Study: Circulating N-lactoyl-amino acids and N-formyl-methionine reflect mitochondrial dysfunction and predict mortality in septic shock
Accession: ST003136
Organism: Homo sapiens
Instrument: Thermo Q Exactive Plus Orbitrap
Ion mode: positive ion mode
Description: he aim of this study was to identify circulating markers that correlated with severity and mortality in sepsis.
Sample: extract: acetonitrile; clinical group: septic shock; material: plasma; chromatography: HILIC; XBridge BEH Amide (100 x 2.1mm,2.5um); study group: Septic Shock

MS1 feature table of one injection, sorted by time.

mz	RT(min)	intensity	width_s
87.046	6.59	4.4e4	17
322.826	6.59	4.3e4	6
126.055	6.59	4.1e4	15
146.081	6.59	4.1e4	14
116.107	6.59	4.0e4	18
117.066	6.59	3.9e4	16
111.092	6.59	3.9e4	14
133.097	6.59	3.6e4	16
178.059	6.61	1.2e6	5
122.081	6.61	8.7e5	17
270.885	6.61	1.8e5	7
286.916	6.61	1.4e5	9
180.087	6.61	1.4e5	9
310.877	6.61	1.2e5	4
98.071	6.61	6.5e4	21
220.887	6.61	4.9e4	7
375.098	6.61	4.9e4	15
392.880	6.61	3.8e4	7
128.107	6.63	4.1e4	16
127.050	6.65	1.9e5	18
113.071	6.65	8.5e4	22
143.082	6.67	7.9e5	7
349.017	6.67	6.0e5	22
75.947	6.67	5.2e5	6
86.060	6.67	4.7e5	6
78.768	6.67	3.3e5	17
203.103	6.67	2.0e5	10
158.092	6.67	1.8e5	9
88.039	6.69	1.0e6	5
294.115	6.69	5.5e5	7
152.071	6.69	1.1e5	50
645.118	6.71	1.0e6	12
627.127	6.71	7.4e5	6
86.060	6.71	7.3e5	6
175.031	6.71	7.3e5	6
146.044	6.71	6.5e5	6
328.082	6.71	5.8e5	6
339.035	6.71	5.4e5	8
77.800	6.71	5.0e5	5
292.760	6.71	4.9e5	6
293.432	6.71	3.6e5	7
101.071	6.71	3.3e5	20
73.399	6.71	3.1e5	6
73.524	6.71	3.0e5	6
676.048	6.71	2.9e5	5
73.563	6.71	2.8e5	5
77.799	6.71	2.6e5	5
70.065	6.71	2.2e5	9
175.071	6.71	2.0e5	8
125.986	6.71	1.9e5	6
161.058	6.71	1.5e5	5
661.583	6.73	1.1e6	3
349.055	6.73	1.1e6	6
166.026	6.73	1.1e6	6
331.547	6.73	9.8e5	5
498.059	6.73	7.1e5	5
507.055	6.73	6.8e5	5
295.856	6.73	6.7e5	8
429.012	6.73	6.4e5	7
826.101	6.73	6.1e5	3
290.379	6.73	6.1e5	8
390.082	6.73	5.9e5	5
82.759	6.73	4.5e5	6
74.060	6.73	2.8e5	9
176.055	6.73	2.8e5	6
145.097	6.73	2.6e5	9
310.071	6.73	2.5e5	7
369.001	6.73	2.5e5	19
140.002	6.73	2.4e5	7
376.064	6.73	2.3e5	6
205.082	6.73	2.1e5	20
217.082	6.73	1.6e5	16
75.946	6.73	1.5e5	9
307.114	6.75	9.0e5	7
293.046	6.75	5.4e5	8
683.064	6.75	3.8e5	13
85.076	6.75	2.2e5	13
203.139	6.77	1.6e5	9
315.055	6.79	4.9e5	12
393.057	6.79	4.0e5	13
80.049	6.79	3.5e5	13
83.060	6.79	2.9e5	31
315.105	6.81	5.2e5	13
318.154	6.81	1.8e5	7
312.050	6.81	1.7e5	8
236.090	6.81	5.3e4	7
79.019	6.81	3.7e4	12
315.267	6.82	2.2e5	7
315.018	6.82	2.1e5	9
293.041	6.82	2.0e5	6
124.037	6.82	1.5e5	20
315.138	6.82	1.4e5	6
314.889	6.82	1.4e5	15
408.180	6.82	1.2e5	18
350.019	6.82	8.3e4	6
997.137	6.82	7.9e4	13
315.155	6.82	7.8e4	8
314.705	6.82	7.4e4	9
266.160	6.82	6.0e4	5
154.061	6.82	5.4e4	59
407.214	6.84	2.4e5	8
731.730	6.84	1.6e5	6
975.154	6.84	1.3e5	8
363.224	6.84	1.2e5	7
279.159	6.84	6.8e4	18
122.081	6.86	6.9e5	7
312.056	6.86	1.1e5	8
318.149	6.86	1.0e5	8
698.028	6.86	6.8e4	17
161.038	6.86	6.5e4	8
174.087	6.86	5.5e4	23
346.131	6.86	5.1e4	21
263.087	6.86	5.1e4	11
323.181	6.88	8.0e5	6
473.149	6.88	5.9e5	6
451.203	6.88	5.4e5	11
329.201	6.88	4.8e5	5
451.167	6.88	4.5e5	5
75.055	6.88	4.5e5	6
129.102	6.88	2.4e5	6
256.300	6.88	1.3e5	186
403.084	6.88	1.2e5	7
705.046	6.88	1.0e5	14
104.107	6.88	8.1e4	54
226.106	6.88	8.0e4	5
81.045	6.88	8.0e4	105
276.119	6.88	7.5e4	14
315.132	6.88	6.6e4	5
124.039	6.88	6.5e4	137
677.051	6.88	6.5e4	11
192.050	6.88	6.2e4	33
523.072	6.88	5.9e4	9
178.090	6.88	4.9e4	27
315.165	6.88	4.9e4	12
92.037	6.88	4.1e4	25
309.129	6.88	4.1e4	18
639.106	6.88	4.1e4	12
142.061	6.88	4.0e4	483
229.155	6.88	3.8e4	23
351.213	6.90	2.4e5	5
394.146	6.90	2.2e5	5
357.233	6.90	1.3e5	6
119.090	6.90	9.9e4	375
315.148	6.90	8.6e4	12
315.034	6.90	7.4e4	6
315.121	6.90	7.2e4	11
387.151	6.90	7.2e4	12
163.116	6.90	6.9e4	18
135.096	6.90	4.8e4	42
293.270	6.90	3.7e4	6
249.108	6.92	6.2e5	19
375.009	6.92	4.6e5	24
191.103	6.92	4.5e5	31
128.954	6.92	4.5e5	6
317.056	6.92	3.4e5	240
157.061	6.92	2.8e5	55
124.087	6.92	2.8e5	56
342.188	6.92	2.7e5	6
241.070	6.92	2.4e5	20
419.177	6.92	2.2e5	8
629.153	6.92	2.2e5	14
667.100	6.92	2.1e5	18
416.128	6.92	1.8e5	5
205.118	6.92	1.7e5	35
344.014	6.92	1.5e5	23
148.080	6.92	1.3e5	41
72.081	6.92	1.2e5	121
390.982	6.92	9.4e4	22
132.077	6.92	9.4e4	46
276.196	6.92	9.3e4	47
266.106	6.92	8.8e4	9
171.077	6.92	7.0e4	48
364.141	6.92	7.0e4	17
370.999	6.92	6.4e4	25
239.106	6.92	5.0e4	31
329.096	6.92	4.9e4	8
312.156	6.92	4.8e4	13
175.108	6.92	4.8e4	13
325.113	6.92	4.6e4	6
290.269	6.92	4.2e4	88
116.082	6.92	4.1e4	16
144.102	6.92	3.9e4	5
129.102	6.94	8.8e5	7
114.092	6.94	5.3e5	91
88.076	6.94	4.4e5	9
350.229	6.94	1.9e5	5
85.040	6.94	1.8e5	475
522.203	6.94	1.4e5	7
396.990	6.94	1.3e5	18
302.020	6.94	1.1e5	20
689.082	6.94	8.7e4	17
527.159	6.94	8.4e4	7
356.249	6.94	7.9e4	6
159.113	6.94	7.4e4	19
651.134	6.94	6.2e4	17
315.029	6.94	6.0e4	10
87.046	6.94	5.6e4	11
194.103	6.94	5.5e4	79
478.993	6.94	5.1e4	10
204.123	6.94	5.1e4	29
711.063	6.94	5.0e4	17
673.116	6.94	4.5e4	12
981.170	6.94	3.9e4	8
699.034	6.94	3.7e4	14
300.167	6.96	1.3e5	8
315.272	6.96	8.3e4	10
277.139	6.96	6.4e4	8
318.130	6.96	6.2e4	17
381.026	6.98	8.6e4	49
376.012	6.98	5.2e4	17
318.157	6.98	4.6e4	10
312.048	6.98	4.5e4	7
359.044	7.00	2.9e5	37
429.023	7.00	1.2e5	23
332.193	7.00	1.1e5	6
239.139	7.00	9.8e4	8
660.081	7.00	5.7e4	16
457.011	7.00	5.2e4	14
727.029	7.00	5.0e4	13
251.160	7.00	4.0e4	6
383.965	7.00	3.7e4	33
215.016	7.02	8.2e4	71
716.725	7.02	7.4e4	8
682.064	7.02	4.2e4	19
367.992	7.04	2.5e5	44
717.725	7.04	9.6e4	6
219.134	7.04	8.8e4	7
84.081	7.04	8.2e4	26
211.069	7.04	7.9e4	17
247.140	7.04	7.9e4	6
707.742	7.04	5.2e4	7
189.123	7.04	5.1e4	5
273.144	7.04	4.1e4	7
82.053	7.04	3.7e4	44
177.087	7.06	6.7e5	33
291.155	7.06	4.9e5	6
80.050	7.06	3.3e5	70
297.175	7.06	2.3e5	6
359.125	7.06	1.6e5	65
314.182	7.06	1.1e5	6
324.165	7.06	1.1e5	6
451.005	7.06	9.1e4	23
571.069	7.06	8.4e4	9
331.147	7.06	8.1e4	12
227.064	7.06	7.4e4	24
198.037	7.06	7.3e4	21
593.051	7.06	5.6e4	9
241.571	7.06	5.5e4	17
108.056	7.06	4.6e4	131
137.071	7.06	4.1e4	75
304.162	7.06	3.8e4	7
615.033	7.06	3.7e4	9
111.075	7.08	4.9e4	57
157.074	7.10	6.0e4	47
284.995	7.12	2.1e5	32
176.103	7.12	1.6e5	34
306.977	7.12	8.6e4	31
146.027	7.12	4.3e4	25
322.077	7.12	4.3e4	5
262.081	7.12	4.1e4	28
446.136	7.12	4.0e4	56
396.100	7.12	4.0e4	7
495.193	7.12	3.8e4	13
263.013	7.15	9.7e5	19
110.071	7.15	8.7e5	62
726.224	7.15	7.5e5	14
278.987	7.15	5.7e5	18
84.045	7.15	4.5e5	77
120.066	7.15	4.0e5	23
93.065	7.15	3.0e5	40
193.010	7.15	2.8e5	13
133.061	7.15	2.6e5	22
148.061	7.15	2.1e5	16
257.074	7.15	1.5e5	26
182.081	7.15	1.5e5	22
120.011	7.15	1.4e5	18
298.053	7.15	1.4e5	11
166.086	7.15	1.4e5	23
192.033	7.15	1.4e5	14
255.047	7.15	1.2e5	17
430.162	7.15	8.5e4	64
188.092	7.15	6.4e4	46
151.984	7.15	6.1e4	14
80.523	7.15	5.4e4	11
122.027	7.15	5.1e4	18
242.030	7.15	4.9e4	14
320.035	7.15	3.9e4	26
134.027	7.15	3.8e4	21
233.150	7.17	5.2e5	6
225.124	7.17	1.4e5	8
144.102	7.17	6.8e4	11
136.076	7.17	5.7e4	32
211.108	7.17	3.8e4	6
204.134	7.19	6.6e5	10
735.714	7.19	8.6e4	13
196.010	7.21	5.7e5	14
223.075	7.21	1.4e5	11
242.090	7.21	6.9e4	17
263.056	7.21	5.8e4	68
177.999	7.21	5.1e4	22
288.088	7.21	4.9e4	65
150.058	7.21	4.2e4	32
261.077	7.21	4.1e4	65
118.050	7.21	4.0e4	45
199.069	7.21	4.0e4	30
80.579	7.21	3.9e4	11
132.102	7.23	2.3e5	28
302.135	7.23	2.1e5	13
106.050	7.23	1.8e5	22
226.116	7.23	1.5e5	13
169.058	7.23	1.5e5	51
239.002	7.23	1.3e5	30
389.973	7.23	1.2e5	67
281.049	7.23	8.3e4	28
78.046	7.23	7.2e4	24
386.124	7.23	6.0e4	64
289.072	7.23	5.7e4	63
76.039	7.23	5.2e4	28
245.057	7.23	4.1e4	13
109.060	7.25	3.8e5	23
90.055	7.25	1.5e5	64
276.156	7.25	1.5e5	8
120.081	7.25	6.9e4	26
251.160	7.25	5.4e4	8
185.077	7.25	4.9e4	18
203.053	7.25	4.5e4	28
370.074	7.25	4.4e4	14
298.138	7.25	4.4e4	9
254.976	7.25	4.3e4	50
156.070	7.25	4.1e4	35
185.033	7.27	5.0e4	51
262.051	7.29	3.9e4	19
184.074	7.32	9.4e5	17
86.097	7.32	1.7e5	110
178.059	7.32	1.4e5	36
258.663	7.32	9.8e4	10
206.056	7.32	6.3e4	17
318.203	7.32	4.1e4	8
142.948	7.34	4.7e5	15
155.043	7.34	5.5e4	53
304.162	7.38	3.3e5	8
279.155	7.40	9.2e4	13
288.167	7.40	7.7e4	8
375.099	7.42	6.4e4	58
272.172	7.42	4.7e4	9
164.921	7.45	7.6e4	55
262.140	7.47	5.3e4	10
170.093	7.51	9.3e5	12
74.097	7.51	6.0e5	73
168.946	7.51	1.2e5	57
172.108	7.53	8.5e4	10
71.060	7.53	4.7e4	13
689.212	7.53	3.9e4	5
188.116	7.55	7.4e4	6
375.224	7.55	5.4e4	6
204.148	7.57	3.0e5	12
70.065	7.57	5.1e4	14
75.055	7.60	5.3e5	72
399.145	7.60	4.1e5	18
158.129	7.60	9.1e4	13
244.166	7.60	8.0e4	14
457.022	7.60	7.0e4	55
78.956	7.64	5.0e4	71
164.930	7.66	5.9e5	35
144.928	7.66	4.0e5	58
186.912	7.66	1.8e5	50
236.998	7.66	1.2e5	52
234.918	7.66	9.6e4	55
203.163	7.66	7.4e4	13
226.905	7.66	5.9e4	48
160.902	7.66	5.2e4	52
250.892	7.66	4.4e4	49
242.642	7.66	4.1e4	8
246.933	7.66	3.8e4	45
357.123	7.68	7.0e4	12
184.920	7.68	5.6e4	53
132.077	7.68	4.5e4	12
284.889	7.77	7.1e4	43
142.939	7.77	6.3e4	59
313.121	7.77	5.7e4	8
479.004	7.77	3.8e4	50
279.686	7.79	5.9e4	22
188.140	7.81	2.2e5	12
128.954	7.86	1.1e6	12
339.038	7.86	1.0e5	54
361.020	7.86	6.2e4	52
236.900	7.86	4.1e4	31
142.948	7.88	8.3e5	42
164.930	7.88	5.9e5	14
114.066	7.88	2.6e5	18
180.904	7.88	1.8e5	49
262.907	7.88	1.7e5	40
300.892	7.88	5.6e4	23
487.950	7.88	4.1e4	32
289.151	7.88	3.7e4	10
221.150	7.90	1.1e5	9
242.908	7.90	8.3e4	39
214.032	7.90	7.1e4	66
202.886	7.90	5.3e4	48
306.659	7.90	4.1e4	8
